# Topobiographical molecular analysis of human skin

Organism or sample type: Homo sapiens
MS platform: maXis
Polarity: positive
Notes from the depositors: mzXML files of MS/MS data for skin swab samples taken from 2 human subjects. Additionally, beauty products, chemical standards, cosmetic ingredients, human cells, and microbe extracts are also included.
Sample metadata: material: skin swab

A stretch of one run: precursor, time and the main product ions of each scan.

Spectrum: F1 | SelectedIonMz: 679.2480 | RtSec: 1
{255.0357, 4%}
{304.7559, 6%}
{337.1023, 74%}
{338.1043, 13%}
{339.1026, 4%}
{343.1510, 4%}
{354.1895, 5%}
{365.0703, 4%}
{365.1359, 100%}
{366.1374, 33%}
{367.1372, 3%}
{368.1575, 4%}
{376.1619, 4%}
{479.5421, 4%}
{529.0950, 4%}
{587.8223, 4%}
{638.1124, 4%}
$$$$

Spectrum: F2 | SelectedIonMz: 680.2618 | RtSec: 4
{149.0570, 4%}
{243.0972, 3%}
{259.0647, 4%}
{321.1976, 5%}
{325.9504, 4%}
{336.9425, 4%}
{337.1025, 73%}
{338.1039, 36%}
{339.1067, 3%}
{347.1902, 4%}
{364.2503, 4%}
{365.0243, 3%}
{365.1344, 100%}
{365.2489, 4%}
{366.1369, 15%}
{367.1334, 3%}
{370.3887, 4%}
{391.1932, 4%}
{394.7955, 4%}
{474.9904, 4%}
{497.8779, 4%}
{520.8365, 4%}
{590.5056, 4%}
$$$$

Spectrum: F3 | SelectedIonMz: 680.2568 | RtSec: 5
{151.0590, 4%}
{182.0886, 3%}
{243.0968, 7%}
{260.9755, 3%}
{302.9643, 4%}
{330.8793, 4%}
{337.1021, 49%}
{338.1065, 13%}
{339.1147, 3%}
{357.2345, 3%}
{365.1338, 100%}
{366.1383, 26%}
{366.1957, 3%}
{367.1378, 6%}
{466.0550, 3%}
{531.9252, 3%}
{536.4514, 4%}
{662.0224, 3%}
$$$$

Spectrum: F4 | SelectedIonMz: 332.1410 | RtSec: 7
{105.0322, 14%}
{122.0787, 4%}
{132.9764, 4%}
{149.0594, 100%}
{150.0634, 22%}
{152.0993, 5%}
{154.0055, 4%}
{167.1796, 4%}
{197.9925, 4%}
{205.9857, 4%}
{264.9832, 4%}
{273.0044, 4%}
{275.0760, 5%}
{291.1229, 5%}
{295.0439, 4%}
{296.1924, 4%}
{300.0646, 4%}
{315.1240, 11%}
{315.2114, 5%}
$$$$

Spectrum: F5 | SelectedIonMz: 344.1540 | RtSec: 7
{105.0333, 34%}
{106.0371, 9%}
{107.0339, 3%}
{163.0749, 100%}
{164.0786, 13%}
{205.0165, 3%}
{216.9858, 3%}
{221.9901, 3%}
{236.9929, 3%}
{254.0778, 4%}
{271.9081, 3%}
{297.0791, 4%}
{311.2036, 3%}
{327.2260, 3%}
$$$$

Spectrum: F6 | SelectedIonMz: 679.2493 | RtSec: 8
{202.0073, 3%}
{217.0883, 4%}
{237.9580, 3%}
{252.0505, 3%}
{271.1481, 3%}
{335.2005, 3%}
{336.1803, 3%}
{337.1034, 51%}
{338.1052, 14%}
{339.1109, 4%}
{339.9271, 5%}
{345.1669, 3%}
{365.1355, 100%}
{366.1384, 24%}
{367.1401, 5%}
{377.0996, 3%}
{389.0335, 4%}
{433.1617, 3%}
{488.9265, 3%}
{543.6264, 4%}
$$$$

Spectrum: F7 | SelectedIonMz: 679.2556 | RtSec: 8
{334.1491, 3%}
{337.1026, 48%}
{338.1084, 16%}
{339.1209, 3%}
{352.8922, 3%}
{364.9980, 3%}
{365.1364, 100%}
{366.1377, 33%}
{366.1992, 3%}
{367.1383, 4%}
{381.0941, 3%}
{515.1981, 4%}
{552.3804, 4%}
{572.8744, 3%}
{604.5159, 3%}
{622.9012, 4%}
{639.2075, 3%}
$$$$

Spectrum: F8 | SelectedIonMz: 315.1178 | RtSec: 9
{104.9950, 4%}
{105.0323, 11%}
{131.9557, 3%}
{148.9550, 3%}
{149.0582, 100%}
{150.0626, 16%}
{175.0011, 3%}
{200.9855, 3%}
{247.9105, 3%}
{248.0420, 3%}
{252.9792, 3%}
{255.2325, 3%}
{257.2374, 4%}
{272.2556, 3%}
{283.0114, 5%}
{295.0981, 3%}
{299.2554, 3%}
{313.1389, 3%}
$$$$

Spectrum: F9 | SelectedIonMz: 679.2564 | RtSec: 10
{165.0858, 4%}
{179.0057, 3%}
{243.0951, 5%}
{337.1035, 40%}
{338.1060, 13%}
{339.0938, 3%}
{339.1174, 6%}
{340.1140, 3%}
{362.1511, 3%}
{365.1347, 100%}
{366.0632, 3%}
{366.1369, 22%}
{367.1425, 2%}
{396.1713, 3%}
{494.9498, 3%}
{535.0797, 4%}
{584.1599, 3%}
{610.4453, 4%}
{619.2449, 4%}
{632.1949, 4%}
$$$$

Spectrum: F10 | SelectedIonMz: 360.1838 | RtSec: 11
{85.0623, 3%}
{105.0328, 29%}
{106.0356, 3%}
{121.0265, 4%}
{137.0629, 3%}
{145.0095, 3%}
{150.9710, 3%}
{154.9247, 3%}
{155.1029, 3%}
{163.0738, 100%}
{164.0794, 11%}
{183.1095, 3%}
{221.9072, 3%}
{223.1231, 3%}
{260.0354, 3%}
{301.2193, 3%}
{310.0579, 3%}
{341.1416, 3%}
{343.1541, 6%}
{344.1513, 2%}
{345.1607, 7%}
$$$$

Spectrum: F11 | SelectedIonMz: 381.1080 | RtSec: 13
{109.9911, 3%}
{133.0955, 3%}
{153.0692, 4%}
{156.0773, 4%}
{165.0040, 3%}
{200.0386, 8%}
{201.0701, 4%}
{202.0722, 4%}
{203.0518, 14%}
{204.0298, 3%}
{218.0471, 3%}
{230.9835, 4%}
{236.0388, 4%}
{254.0143, 3%}
{259.0038, 4%}
{264.0839, 3%}
{265.0702, 4%}
{274.1232, 7%}
{277.0396, 3%}
{280.0524, 3%}
{285.0620, 4%}
{292.1003, 4%}
{292.9912, 5%}
{300.0538, 4%}
{304.0862, 3%}
{310.0156, 4%}
{313.0242, 3%}
{314.0190, 4%}
{321.0527, 3%}
{329.0588, 4%}
{331.2191, 3%}
{352.7615, 4%}
{355.9352, 3%}
{358.1140, 4%}
{361.9429, 4%}
{381.1081, 100%}
$$$$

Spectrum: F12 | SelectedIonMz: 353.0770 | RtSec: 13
{113.0733, 5%}
{128.0005, 5%}
{153.0077, 5%}
{176.0400, 6%}
{176.1080, 5%}
{186.1186, 6%}
{197.0980, 5%}
{207.9933, 6%}
{213.0733, 6%}
{219.0199, 7%}
{228.0798, 8%}
{235.0197, 6%}
{237.0316, 5%}
{237.9885, 5%}
{248.0535, 6%}
{249.0827, 5%}
{253.0203, 5%}
{254.0618, 6%}
{263.0768, 6%}
{265.0283, 10%}
{267.9686, 5%}
{272.0653, 5%}
{280.0025, 5%}
{281.0748, 5%}
{282.0522, 5%}
{288.0471, 6%}
{291.0377, 5%}
{298.0063, 5%}
{305.0762, 5%}
{308.0864, 6%}
{309.9806, 7%}
{326.0364, 5%}
{335.0201, 6%}
{351.0064, 6%}
{351.1188, 6%}
{353.0767, 100%}
$$$$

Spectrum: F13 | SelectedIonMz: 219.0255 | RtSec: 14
{104.1075, 6%}
{112.0208, 4%}
{113.9863, 6%}
{116.0717, 4%}
{120.0681, 5%}
{123.0249, 5%}
{125.9953, 4%}
{127.0419, 4%}
{128.0028, 5%}
{128.0320, 6%}
{136.9324, 5%}
{143.0148, 5%}
{147.9932, 5%}
{150.0148, 6%}
{152.0157, 4%}
{155.0259, 6%}
{158.0281, 5%}
{160.0188, 6%}
{161.0036, 5%}
{173.0235, 5%}
{175.0037, 4%}
{175.0668, 4%}
{177.0072, 5%}
{179.0189, 6%}
{191.0299, 6%}
{193.0522, 6%}
{193.9732, 6%}
{196.0220, 5%}
{200.0451, 15%}
{201.1208, 5%}
{202.0834, 6%}
{209.0463, 6%}
{210.0571, 5%}
{217.0613, 4%}
{217.1084, 8%}
{219.0247, 100%}
$$$$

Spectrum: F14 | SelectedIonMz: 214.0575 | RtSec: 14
{98.0095, 6%}
{99.0416, 6%}
{102.0538, 5%}
{102.9656, 6%}
{106.0528, 5%}
{110.0707, 18%}
{115.0885, 6%}
{119.0290, 6%}
{124.9553, 5%}
{125.9830, 9%}
{126.9847, 5%}
{127.0441, 5%}
{138.0608, 5%}
{143.9912, 7%}
{147.0201, 5%}
{147.1117, 6%}
{158.9943, 5%}
{165.0473, 5%}
{167.0456, 6%}
{170.0007, 6%}
{173.0419, 5%}
{174.0686, 5%}
{181.9784, 5%}
{185.0352, 13%}
{186.0426, 6%}
{192.0177, 5%}
{192.0397, 6%}
{193.0522, 5%}
{195.0546, 7%}
{195.0845, 6%}
{196.0666, 6%}
{201.0616, 6%}
{204.0471, 6%}
{211.9632, 6%}
{212.0963, 6%}
{214.0573, 100%}
$$$$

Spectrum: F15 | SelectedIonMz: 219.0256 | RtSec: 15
{104.1077, 3%}
{115.0843, 3%}
{119.9832, 4%}
{128.0298, 3%}
{129.0012, 4%}
{129.0712, 3%}
{129.1037, 5%}
{130.0486, 3%}
{131.0119, 4%}
{132.0037, 5%}
{144.0605, 4%}
{147.0733, 3%}
{147.1167, 3%}
{156.0327, 5%}
{157.0102, 3%}
{166.0246, 6%}
{174.1055, 4%}
{175.0538, 4%}
{176.0390, 4%}
{176.9951, 4%}
{177.0269, 3%}
{177.0586, 3%}
{178.0414, 5%}
{181.0089, 5%}
{182.0348, 5%}
{191.0410, 4%}
{199.0287, 3%}
{200.0425, 9%}
{201.0871, 4%}
{202.0638, 4%}
{203.0314, 3%}
{206.0083, 3%}
{208.0192, 5%}
{208.0794, 4%}
{217.0664, 7%}
{219.0254, 100%}
$$$$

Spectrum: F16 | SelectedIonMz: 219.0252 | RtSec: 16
{108.0090, 3%}
{110.9714, 3%}
{112.0189, 3%}
{119.0336, 5%}
{121.0441, 5%}
{130.0535, 5%}
{130.0860, 3%}
{140.0561, 3%}
{146.9950, 3%}
{147.0373, 3%}
{147.0541, 4%}
{154.0253, 3%}
{158.0409, 4%}
{159.0498, 4%}
{160.0417, 4%}
{160.0870, 5%}
{161.0325, 10%}
{173.0422, 3%}
{191.0517, 3%}
{193.0489, 3%}
{195.0632, 5%}
{198.1128, 3%}
{198.9896, 5%}
{199.1075, 4%}
{200.1243, 3%}
{202.0724, 2%}
{203.0487, 3%}
{205.8487, 3%}
{209.0616, 4%}
{216.9391, 3%}
{217.1176, 3%}
{219.0258, 100%}
$$$$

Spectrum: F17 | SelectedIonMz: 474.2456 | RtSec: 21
{105.0336, 18%}
{106.0393, 3%}
{128.0300, 3%}
{130.0461, 4%}
{131.0560, 3%}
{132.1013, 100%}
{133.1033, 6%}
{139.0486, 3%}
{139.9879, 3%}
{160.0492, 3%}
{160.0744, 3%}
{163.0751, 26%}
{196.0307, 4%}
{204.0584, 3%}
{205.0736, 3%}
{213.0445, 4%}
{218.9614, 3%}
{222.0356, 4%}
{230.1084, 4%}
{232.0668, 3%}
{243.0299, 3%}
{247.0851, 4%}
{268.1024, 4%}
{274.0882, 3%}
{300.0370, 3%}
{306.1425, 4%}
{319.1310, 3%}
{324.1405, 4%}
{337.1116, 3%}
{338.1043, 5%}
{343.1524, 6%}
{346.0837, 4%}
{367.0816, 3%}
{387.0731, 5%}
{405.0734, 5%}
{444.0876, 3%}
$$$$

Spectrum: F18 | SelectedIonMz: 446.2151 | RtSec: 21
{105.0297, 4%}
{106.0502, 7%}
{112.0378, 5%}
{120.0639, 6%}
{128.9856, 4%}
{132.1012, 100%}
{132.1295, 4%}
{134.0434, 4%}
{134.1080, 4%}
{135.0293, 4%}
{149.0584, 26%}
{150.0589, 5%}
{154.0598, 4%}
{159.0748, 5%}
{163.0772, 14%}
{163.0969, 5%}
{165.0536, 5%}
{173.9771, 4%}
{177.0085, 4%}
{182.0806, 4%}
{189.0760, 4%}
{201.0168, 4%}
{229.1202, 4%}
{239.0573, 4%}
{241.0627, 4%}
{248.0799, 5%}
{250.0900, 5%}
{251.0889, 5%}
{316.0273, 4%}
{319.0883, 4%}
{320.0017, 6%}
{327.1183, 5%}
{335.0551, 4%}
{343.1459, 4%}
{401.1894, 4%}
{415.0698, 4%}
$$$$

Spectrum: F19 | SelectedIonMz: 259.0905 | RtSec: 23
{108.0420, 2%}
{109.1027, 2%}
{110.9765, 2%}
{121.9841, 2%}
{130.0496, 100%}
{131.0529, 4%}
{132.1011, 100%}
{133.1007, 7%}
{139.1446, 2%}
{153.0349, 2%}
{157.0900, 2%}
{167.0662, 2%}
{171.0732, 2%}
{171.1096, 2%}
{185.1219, 2%}
{186.1268, 2%}
{191.0384, 3%}
{193.0025, 4%}
{200.0116, 2%}
{201.1182, 3%}
{203.1193, 2%}
{211.0670, 2%}
{215.2030, 2%}
{225.1321, 2%}
{235.0503, 2%}
{237.9426, 3%}
{238.0162, 2%}
{241.0797, 3%}
{257.2473, 14%}
$$$$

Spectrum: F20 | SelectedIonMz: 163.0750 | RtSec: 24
{95.0271, 8%}
{95.0484, 12%}
{100.0732, 8%}
{105.0329, 47%}
{106.0333, 8%}
{106.9906, 7%}
{119.0497, 23%}
{119.9418, 9%}
{120.0790, 16%}
{121.0636, 8%}
{123.0205, 7%}
{123.0418, 33%}
{124.0480, 7%}
{125.0621, 8%}
{125.9842, 7%}
{127.0352, 8%}
{129.0509, 7%}
{141.0318, 9%}
{145.0487, 4%}
{147.0424, 34%}
{154.0350, 8%}
{154.9988, 9%}
{160.0767, 7%}
{163.0747, 100%}
$$$$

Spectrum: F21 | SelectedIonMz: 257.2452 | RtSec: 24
{95.0833, 6%}
{112.0882, 9%}
{113.0607, 14%}
{119.0464, 7%}
{121.0374, 8%}
{123.0404, 7%}
{125.0705, 15%}
{125.0976, 8%}
{129.0622, 8%}
{130.0488, 100%}
{131.0532, 7%}
{136.1195, 7%}
{139.0371, 8%}
{151.0320, 7%}
{159.0747, 8%}
{162.9115, 7%}
{163.0745, 14%}
{167.0740, 13%}
{169.0999, 7%}
{170.0738, 6%}
{178.0892, 6%}
{186.0047, 6%}
{191.0267, 8%}
{196.0980, 7%}
{205.1133, 8%}
{211.0958, 7%}
{223.0428, 8%}
{225.0485, 7%}
{236.0541, 10%}
{239.0417, 8%}
{239.1260, 12%}
{240.1280, 11%}
{242.0110, 8%}
{245.9455, 6%}
{255.1278, 14%}
{257.2463, 34%}
$$$$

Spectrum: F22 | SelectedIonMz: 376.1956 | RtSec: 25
{105.0316, 9%}
{123.0404, 11%}
{132.1001, 100%}
{134.1075, 9%}
{149.0573, 52%}
{151.0638, 8%}
{168.0674, 9%}
{179.0403, 9%}
{182.0799, 18%}
{183.0684, 8%}
{194.0840, 8%}
{204.0412, 9%}
{205.0790, 8%}
{227.0962, 11%}
{227.1291, 8%}
{227.1561, 12%}
{230.1202, 9%}
{231.0923, 8%}
{244.1622, 8%}
{245.0758, 8%}
{247.1283, 12%}
{255.0547, 9%}
{261.1681, 9%}
{271.1708, 9%}
{286.0885, 10%}
{287.0291, 9%}
{300.9775, 10%}
{309.7951, 8%}
{315.2146, 9%}
{323.0458, 9%}
{330.0897, 9%}
{333.0598, 8%}
{337.0446, 9%}
{337.0957, 8%}
{358.2758, 8%}
{374.1361, 8%}
$$$$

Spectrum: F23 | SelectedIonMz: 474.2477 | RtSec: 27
{105.0315, 22%}
{123.0448, 6%}
{132.1009, 100%}
{144.0796, 6%}
{155.0310, 6%}
{158.0107, 6%}
{161.0290, 8%}
{163.0733, 69%}
{166.0861, 6%}
{179.0669, 6%}
{185.1191, 6%}
{193.0385, 6%}
{215.1417, 6%}
{227.1231, 6%}
{228.0919, 7%}
{228.1550, 6%}
{250.1130, 7%}
{254.0048, 7%}
{258.1439, 6%}
{260.1634, 6%}
{285.1225, 7%}
{319.1448, 6%}
{337.1028, 4%}
{343.1479, 12%}
{344.1480, 10%}
{347.1938, 7%}
{373.0104, 8%}
{374.1671, 9%}
{400.0111, 6%}
{403.0868, 6%}
{415.2314, 7%}
{448.2530, 7%}
$$$$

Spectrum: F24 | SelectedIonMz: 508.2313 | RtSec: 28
{103.0532, 12%}
{105.0345, 14%}
{113.0333, 7%}
{118.0724, 7%}
{119.9811, 6%}
{120.0796, 63%}
{121.0838, 18%}
{136.9373, 8%}
{163.0750, 16%}
{164.0886, 6%}
{166.0852, 100%}
{167.0829, 12%}
{170.9900, 6%}
{175.1433, 9%}
{180.0741, 9%}
{196.1086, 6%}
{215.0194, 7%}
{218.0003, 8%}
{227.1083, 6%}
{242.1349, 6%}
{252.8972, 6%}
{254.1032, 8%}
{260.0898, 6%}
{267.0909, 6%}
{281.1817, 6%}
{286.0533, 8%}
{301.0088, 6%}
{319.0101, 6%}
{337.1064, 13%}
{342.0639, 6%}
{343.1384, 6%}
{377.3290, 6%}
{381.0595, 6%}
{473.1335, 6%}
{494.2338, 6%}
{500.2498, 7%}
$$$$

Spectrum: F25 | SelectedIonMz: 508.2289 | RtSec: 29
{93.0683, 4%}
{103.0520, 9%}
{105.0354, 11%}
{120.0803, 98%}
{121.0821, 16%}
{131.0566, 4%}
{152.0576, 4%}
{163.0741, 27%}
{164.0739, 12%}
{164.9633, 4%}
{166.0855, 100%}
{167.0887, 17%}
{177.0164, 4%}
{201.1295, 4%}
{235.0321, 4%}
{241.0965, 4%}
{269.0570, 4%}
{273.1422, 4%}
{274.1157, 4%}
{291.1567, 5%}
{326.1157, 4%}
{328.0213, 4%}
{337.1132, 3%}
{343.1421, 9%}
{343.1900, 4%}
{365.1445, 4%}
{378.3245, 4%}
{401.7749, 4%}
{506.5618, 5%}
$$$$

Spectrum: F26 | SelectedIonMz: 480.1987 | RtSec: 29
{103.0532, 5%}
{106.1226, 4%}
{107.0511, 5%}
{120.0802, 57%}
{121.0829, 5%}
{122.0830, 4%}
{131.0507, 5%}
{139.0470, 9%}
{140.0467, 6%}
{141.0555, 5%}
{141.1121, 5%}
{149.0614, 13%}
{166.0858, 100%}
{166.1400, 4%}
{167.0869, 9%}
{192.0703, 4%}
{199.0288, 6%}
{215.0864, 4%}
{234.9803, 5%}
{237.1613, 4%}
{239.0945, 5%}
{255.1851, 4%}
{267.0804, 5%}
{315.0137, 4%}
{322.0677, 5%}
{325.1649, 5%}
{337.1069, 9%}
{373.1681, 6%}
{388.0891, 4%}
{404.6732, 5%}
{412.1181, 4%}
{432.8349, 5%}
{433.9027, 5%}
{446.1427, 5%}
{478.2851, 4%}
$$$$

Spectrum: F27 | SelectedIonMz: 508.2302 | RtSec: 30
{103.0524, 3%}
{105.0327, 7%}
{107.0486, 3%}
{110.0684, 3%}
{120.0795, 62%}
{121.0832, 3%}
{131.0503, 5%}
{149.0580, 4%}
{155.1400, 3%}
{159.0722, 3%}
{163.0130, 4%}
{163.0750, 17%}
{163.1120, 3%}
{164.0793, 7%}
{166.0854, 100%}
{167.0860, 13%}
{168.0803, 3%}
{168.0984, 4%}
{207.0140, 3%}
{228.0860, 4%}
{267.0980, 3%}
{268.1120, 4%}
{299.1042, 3%}
{303.1026, 3%}
{311.0914, 4%}
{337.1024, 7%}
{341.0717, 3%}
{343.1501, 8%}
{349.1304, 3%}
{365.1334, 3%}
{405.1052, 3%}
{431.0621, 4%}
$$$$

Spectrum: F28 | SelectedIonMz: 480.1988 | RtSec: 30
{98.0568, 4%}
{101.0681, 5%}
{103.0553, 9%}
{103.1009, 4%}
{104.0580, 4%}
{105.0358, 4%}
{106.0345, 5%}
{120.0799, 55%}
{121.0830, 16%}
{122.0880, 4%}
{131.0517, 6%}
{138.8352, 4%}
{138.8680, 4%}
{139.0473, 6%}
{140.0584, 4%}
{149.0593, 13%}
{150.0977, 4%}
{157.0476, 4%}
{166.0854, 100%}
{167.0871, 6%}
{194.0426, 5%}
{205.0450, 4%}
{239.1064, 5%}
{243.1289, 4%}
{247.1247, 3%}
{258.1120, 4%}
{261.1104, 4%}
{265.0380, 4%}
{267.0778, 4%}
{296.1272, 4%}
{331.0926, 5%}
{337.1003, 4%}
{365.1353, 4%}
{377.1536, 4%}
$$$$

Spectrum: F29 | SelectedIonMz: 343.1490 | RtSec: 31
{91.0576, 4%}
{105.0328, 52%}
{106.0367, 4%}
{114.0670, 3%}
{120.0594, 4%}
{120.0799, 10%}
{123.0779, 4%}
{132.1019, 4%}
{137.0977, 4%}
{163.0744, 100%}
{164.0761, 20%}
{166.0823, 14%}
{167.0859, 7%}
{168.0777, 3%}
{189.0594, 4%}
{192.0701, 4%}
{199.1477, 4%}
{208.1425, 4%}
{215.0513, 4%}
{219.1465, 3%}
{230.1202, 5%}
{247.0755, 4%}
{253.0722, 4%}
{253.2449, 3%}
{270.1504, 5%}
{302.8464, 4%}
{307.1867, 3%}
{325.1109, 3%}
{327.2165, 4%}
{340.1066, 4%}
{340.7005, 5%}
{341.1156, 4%}
{341.1800, 3%}
$$$$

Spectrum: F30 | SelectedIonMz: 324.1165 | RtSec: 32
{101.0641, 6%}
{109.1006, 7%}
{118.0594, 6%}
{120.0824, 6%}
{121.0615, 8%}
{121.0838, 7%}
{127.0823, 6%}
{149.0061, 6%}
{149.0594, 12%}
{150.0628, 23%}
{158.0594, 7%}
{166.0868, 17%}
{168.0597, 7%}
{192.0755, 100%}
{193.0823, 13%}
{238.1605, 9%}
{242.0699, 6%}
{249.2492, 6%}
{251.0762, 6%}
{255.0548, 7%}
{267.2694, 19%}
{285.2798, 27%}
{286.2847, 10%}
{288.1486, 6%}
{295.0881, 11%}
{299.1318, 7%}
{303.2870, 15%}
{303.9756, 7%}
{304.3119, 8%}
{306.1436, 8%}
{314.1602, 7%}
{324.1210, 20%}
$$$$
